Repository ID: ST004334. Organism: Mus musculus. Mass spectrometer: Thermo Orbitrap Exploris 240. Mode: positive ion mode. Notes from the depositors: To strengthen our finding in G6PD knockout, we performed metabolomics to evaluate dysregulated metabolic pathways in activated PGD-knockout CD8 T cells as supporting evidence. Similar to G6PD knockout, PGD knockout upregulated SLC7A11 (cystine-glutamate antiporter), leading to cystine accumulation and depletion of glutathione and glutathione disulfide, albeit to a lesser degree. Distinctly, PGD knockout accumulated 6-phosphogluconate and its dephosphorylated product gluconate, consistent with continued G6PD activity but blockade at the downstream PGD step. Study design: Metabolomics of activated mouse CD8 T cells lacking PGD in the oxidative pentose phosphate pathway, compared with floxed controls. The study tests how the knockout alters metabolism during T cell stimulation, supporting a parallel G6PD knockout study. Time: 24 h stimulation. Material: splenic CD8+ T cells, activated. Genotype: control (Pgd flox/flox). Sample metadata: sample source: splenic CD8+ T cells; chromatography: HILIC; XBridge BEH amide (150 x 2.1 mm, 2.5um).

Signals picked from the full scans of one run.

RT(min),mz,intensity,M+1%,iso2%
2.40,504.390,2.5e5,-,-
2.40,442.260,2.4e5,-,-
2.40,407.280,2.3e5,-,-
2.40,271.227,2.2e5,-,-
2.40,324.217,2.2e5,-,-
2.40,283.263,2.1e5,-,-
2.40,440.410,2.1e5,-,-
2.40,441.322,2.0e5,-,-
2.40,354.337,1.9e5,-,-
2.40,450.205,1.9e5,-,-
2.40,342.301,1.9e5,-,-
2.40,574.321,1.8e5,-,-
2.40,382.369,1.8e5,-,-
2.40,370.368,1.7e5,-,-
2.40,276.269,1.4e5,-,-
2.40,324.326,1.4e5,-,-
2.40,329.154,1.4e5,-,-
2.40,383.332,1.2e5,-,-
2.40,281.247,1.2e5,-,-
2.40,392.109,1.2e5,-,-
2.40,406.281,9.4e4,-,-
2.40,309.279,8.2e4,-,-
2.40,299.062,7.6e4,-,-
2.40,241.074,7.5e4,-,-
2.40,168.055,6.6e4,-,-
2.42,298.082,4.4e5,-,-
2.42,478.236,4.4e5,25,28
2.42,381.316,4.4e5,27,-
2.42,286.253,4.3e5,17,-
2.42,452.338,4.0e5,28,-
2.42,357.384,3.5e5,-,-
2.42,369.352,3.3e5,-,-
2.42,602.352,3.0e5,42,-
2.42,299.080,2.7e5,-,-
2.42,314.305,2.7e5,-,-
2.42,433.178,2.5e5,-,-
2.42,342.337,2.4e5,-,-
2.42,255.232,2.3e5,-,-
2.42,250.180,2.2e5,-,-
2.42,281.051,1.8e5,-,-
2.42,305.248,1.8e5,-,-
2.42,343.369,1.6e5,-,-
2.42,127.112,1.6e5,-,-
2.42,463.378,1.5e5,-,-
2.42,482.382,1.4e5,-,-
2.42,342.264,1.4e5,-,-
2.42,340.322,1.4e5,-,-
2.42,224.063,1.3e5,-,-
2.42,350.306,1.3e5,-,-
2.42,350.292,1.3e5,-,-
2.42,439.426,1.2e5,-,-
2.42,274.253,1.2e5,-,-
2.42,447.101,1.1e5,-,-
2.42,579.107,1.1e5,54,-
2.42,316.285,1.1e5,-,-
2.42,314.269,1.1e5,-,-
2.42,411.395,1.1e5,-,-
2.42,311.258,1.0e5,-,-
2.42,403.248,9.8e4,-,-
2.42,295.227,9.8e4,-,-
2.42,221.153,9.4e4,-,-
2.42,248.237,9.0e4,-,-
2.42,466.317,8.1e4,-,-
2.42,383.400,8.1e4,-,-
2.42,225.060,8.0e4,-,-
2.42,279.231,6.4e4,-,-
2.42,326.270,6.0e4,-,-
2.44,206.190,7.3e5,-,-
2.44,266.284,7.2e5,-,-
2.44,310.311,5.9e5,14,-
2.44,314.233,5.8e5,-,-
2.44,399.251,4.8e5,-,-
2.44,296.295,4.1e5,18,-
2.44,434.385,3.3e5,-,-
2.44,384.348,2.5e5,-,-
2.44,406.353,2.4e5,-,-
2.44,232.136,2.3e5,-,-
2.44,227.128,2.1e5,-,-
2.44,197.117,2.0e5,-,-
2.44,234.221,1.8e5,-,-
2.44,505.088,1.6e5,42,-
2.44,348.348,1.4e5,-,-
2.44,377.046,1.2e5,-,-
2.44,506.442,1.2e5,-,-
2.44,283.227,1.1e5,-,-
2.44,329.353,1.1e5,-,-
2.44,382.296,1.1e5,-,-
2.44,328.285,1.0e5,-,-
2.44,300.253,9.3e4,-,-
2.44,660.186,8.7e4,-,-
2.44,241.216,8.6e4,-,-
2.44,462.416,7.6e4,-,-
2.44,408.311,6.7e4,-,-
2.45,478.411,4.0e5,26,-
2.45,450.380,3.0e5,-,-
2.45,255.195,2.2e5,-,-
2.45,246.221,1.6e5,-,-
2.45,488.265,1.4e5,-,-
2.45,429.089,1.4e5,-,-
2.45,272.258,1.3e5,-,-
